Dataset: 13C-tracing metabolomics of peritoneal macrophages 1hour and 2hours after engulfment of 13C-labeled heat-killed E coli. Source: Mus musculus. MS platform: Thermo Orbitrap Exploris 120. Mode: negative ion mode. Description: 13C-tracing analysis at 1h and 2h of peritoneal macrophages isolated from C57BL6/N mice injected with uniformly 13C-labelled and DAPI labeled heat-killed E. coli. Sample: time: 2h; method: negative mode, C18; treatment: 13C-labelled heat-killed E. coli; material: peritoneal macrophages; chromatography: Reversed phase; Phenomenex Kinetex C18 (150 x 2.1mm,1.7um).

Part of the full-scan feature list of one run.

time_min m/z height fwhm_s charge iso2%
2.75 889.573 9.9e4 3 - -
2.75 863.564 9.7e4 3 - -
2.75 539.390 1.5e5 2 - -
2.76 389.285 2.3e5 4 - -
2.76 672.455 1.8e5 4 2 -
2.76 572.516 1.3e5 2 - -
2.76 726.544 1.2e5 10 - -
2.76 734.436 6.6e4 2 - -
2.76 797.553 1.4e5 4 - -
2.76 147.959 1.1e5 3 - -
2.76 242.221 1.0e5 1 - -
2.76 126.905 9.1e4 3 - -
2.76 256.236 8.4e4 3 - -
2.77 335.021 1.1e5 2 - -
2.77 398.258 9.1e4 1 - -
2.77 134.897 2.4e5 6 - -
2.77 827.563 1.9e5 17 - -
2.77 127.341 1.5e5 6 - -
2.77 91.816 1.1e5 4 - -
2.77 547.235 9.9e4 4 - -
2.77 411.288 9.2e4 2 - -
2.78 389.277 1.4e5 2 - -
2.78 591.334 1.9e5 9 - -
2.78 780.569 1.8e5 15 - -
2.78 725.493 1.2e5 2 - -
2.78 791.563 8.7e4 2 - -
2.78 571.112 1.6e5 2 - -
2.78 178.067 1.3e5 2 - -
2.78 365.293 1.0e5 6 - -
2.78 673.462 1.0e5 2 - -
2.78 349.073 9.5e4 3 - -
2.78 275.072 8.6e4 4 - -
2.79 391.262 1.8e5 3 - -
2.79 649.518 1.4e5 4 - -
2.79 819.595 1.3e5 6 - -
2.79 160.938 1.1e5 2 - -
2.79 396.296 7.1e4 2 - -
2.79 509.337 4.6e5 19 - -
2.79 367.246 3.8e5 5 - -
2.79 389.331 2.2e5 7 - -
2.79 65.260 1.8e5 82 - -
2.79 847.567 1.6e5 8 - -
2.79 813.547 1.2e5 4 - -
2.79 157.863 1.2e5 4 - -
2.79 154.869 1.1e5 1 - -
2.79 713.996 1.1e5 11 - -
2.79 649.304 1.0e5 6 - -
2.79 227.202 9.8e4 2 - -
2.79 306.201 9.1e4 5 - -
2.80 797.533 2.1e5 2 - -
2.80 187.061 1.1e5 9 - -
2.80 501.248 8.9e4 4 - -
2.80 370.270 8.7e4 2 - -
2.80 501.230 7.3e4 2 - -
2.80 146.035 6.6e4 2 - -
2.80 80.002 1.6e5 7 - -
2.80 161.022 1.4e5 15 - -
2.81 365.280 5.6e5 8 - -
2.81 509.385 3.0e5 11 - -
2.81 135.042 1.3e5 11 - -
2.81 467.232 1.2e5 2 - -
2.81 240.077 1.2e5 9 - -
2.81 448.187 1.1e5 2 - -
2.81 129.056 1.0e5 6 - -
2.81 571.513 4.4e5 2 1 -
2.81 519.258 1.5e5 7 - -
2.81 255.088 1.3e5 2 - -
2.81 725.996 9.4e4 2 - -
2.81 714.508 8.8e4 2 - -
2.81 489.265 7.8e4 3 - -
2.82 337.205 1.3e5 4 - -
2.82 844.542 1.3e5 4 - -
2.82 344.170 2.4e5 2 - -
2.82 127.341 1.3e5 3 - -
2.82 315.254 1.3e5 8 - -
2.82 335.021 1.3e5 2 - -
2.82 112.999 1.3e5 5 - -
2.82 899.494 1.2e5 3 - -
2.82 773.633 1.1e5 5 - -
2.82 216.854 1.1e5 4 - -
2.82 575.248 1.0e5 7 - -
2.82 705.571 7.5e4 3 - -
2.82 845.632 1.1e5 4 - -
2.82 366.251 9.7e4 1 - -
2.82 372.294 8.6e4 2 - -
2.83 725.493 1.5e5 4 - -
2.83 471.274 1.2e5 6 - -
2.83 823.646 1.2e5 6 - -
2.83 700.988 2.2e5 3 - -
2.83 305.249 1.5e5 2 - -
2.83 820.499 1.4e5 16 - -
2.83 779.576 1.2e5 6 - -
2.83 305.216 9.8e4 5 - -
2.83 199.007 9.3e4 7 - -
2.83 443.268 8.5e4 8 - -
2.83 285.083 8.3e4 3 - -
2.83 307.195 7.2e4 1 - -
2.83 677.448 6.0e4 1 - -
2.84 867.595 1.5e5 11 - -
2.84 154.869 1.2e5 2 - -
2.84 526.377 1.1e5 2 - -
2.84 127.841 7.8e4 8 - -
2.84 721.503 4.0e5 2 - -
2.84 681.552 2.2e5 5 - -
2.84 389.283 1.5e5 6 - -
2.84 127.341 1.4e5 3 - -
2.84 192.083 9.3e4 2 - -
2.84 612.386 9.0e4 4 - -
2.84 471.263 7.7e4 2 - -
2.85 367.246 3.2e5 4 - -
2.85 125.900 1.4e5 4 - -
2.85 688.483 1.2e5 3 - -
2.85 849.644 1.2e5 15 - -
2.85 820.539 1.2e5 5 - -
2.85 745.559 1.0e5 4 - -
2.85 275.059 9.7e4 8 - -
2.85 83.058 9.6e4 2 - -
2.85 284.268 8.1e4 8 - -
2.85 548.425 8.1e4 3 - -
2.85 573.323 7.8e4 3 - -
2.85 761.562 7.6e4 3 - -
2.85 65.482 7.2e4 3 - -
2.85 420.153 2.3e5 11 - -
2.85 509.342 2.2e5 8 - -
2.85 363.249 9.0e4 4 - -
2.85 861.550 7.9e4 1 - -
2.85 727.549 7.5e4 2 - -
2.86 311.296 4.1e5 4 - -
2.86 132.868 2.2e5 4 - -
2.86 140.986 1.1e5 4 - -
2.86 173.046 1.0e5 8 - -
2.86 75.009 9.8e4 6 - -
2.86 347.262 9.5e4 3 - -
2.86 366.252 9.4e4 2 - -
2.86 126.905 9.4e4 5 - -
2.86 367.256 3.6e5 2 - -
2.86 134.897 2.7e5 4 - -
2.86 160.868 1.2e5 6 - -
2.86 275.049 8.8e4 2 - -
2.87 641.591 1.6e5 2 - -
2.87 365.289 1.4e5 3 - -
2.87 737.493 1.1e5 6 - -
2.87 822.559 1.1e5 10 - -
2.87 686.971 9.7e4 4 - -
2.87 391.289 7.7e4 3 - -
2.87 370.262 3.2e5 33 - -
2.87 91.317 3.1e5 33 - -
2.87 768.512 1.6e5 3 - -
2.87 160.911 1.4e5 6 - -
2.87 673.462 1.3e5 4 - -
2.87 458.261 1.2e5 4 - -
2.87 81.949 1.2e5 23 - -
2.87 268.059 1.2e5 22 - -
2.87 446.171 8.5e4 1 - -
2.87 129.056 8.2e4 7 - -
2.87 227.202 7.5e4 3 - -
2.88 367.246 2.9e5 2 - -
2.88 134.897 2.2e5 2 - -
2.88 160.938 1.3e5 8 - -
2.88 649.518 1.2e5 4 - -
2.88 365.235 1.0e5 2 - -
2.88 874.490 9.6e4 2 - -
2.88 611.329 9.0e4 6 - -
2.88 365.226 6.3e4 2 - -
2.88 365.285 2.6e5 5 - -
2.88 167.837 1.6e5 16 - -
2.88 680.474 1.5e5 14 - -
2.88 169.834 1.2e5 21 - -
2.88 315.254 9.8e4 5 - -
2.89 202.076 9.8e4 7 - -
2.89 758.526 8.8e4 1 - -
2.89 275.049 8.1e4 2 - -
2.89 529.297 7.4e4 4 - -
2.89 779.576 9.4e4 5 - -
2.89 423.145 9.3e4 8 - -
2.89 148.994 7.1e4 3 - -
2.90 843.551 3.7e5 38 - -
2.90 618.485 9.8e4 10 - -
2.90 240.077 9.6e4 4 - -
2.90 418.344 8.8e4 5 - -
2.90 389.326 2.9e5 2 - -
2.90 523.341 1.5e5 24 - -
2.90 134.865 1.2e5 16 - -
2.90 547.235 8.9e4 4 - -
2.90 793.580 8.5e4 5 - -
2.90 331.284 7.1e4 3 - -
2.91 149.995 1.6e5 5 - -
2.91 91.816 1.1e5 3 - -
2.91 381.241 8.3e4 2 - -
2.91 97.328 1.4e5 4 - -
2.91 255.088 1.4e5 4 - -
2.91 726.544 1.2e5 4 - -
2.91 573.323 1.1e5 3 - -
2.91 305.216 8.5e4 6 - -
2.91 762.529 7.2e4 2 - -
2.91 813.546 6.7e4 3 - -
2.91 464.315 1.2e5 9 - -
2.91 267.233 1.1e5 3 - -
2.91 525.357 9.3e4 4 - -
2.91 507.346 6.1e4 2 - -
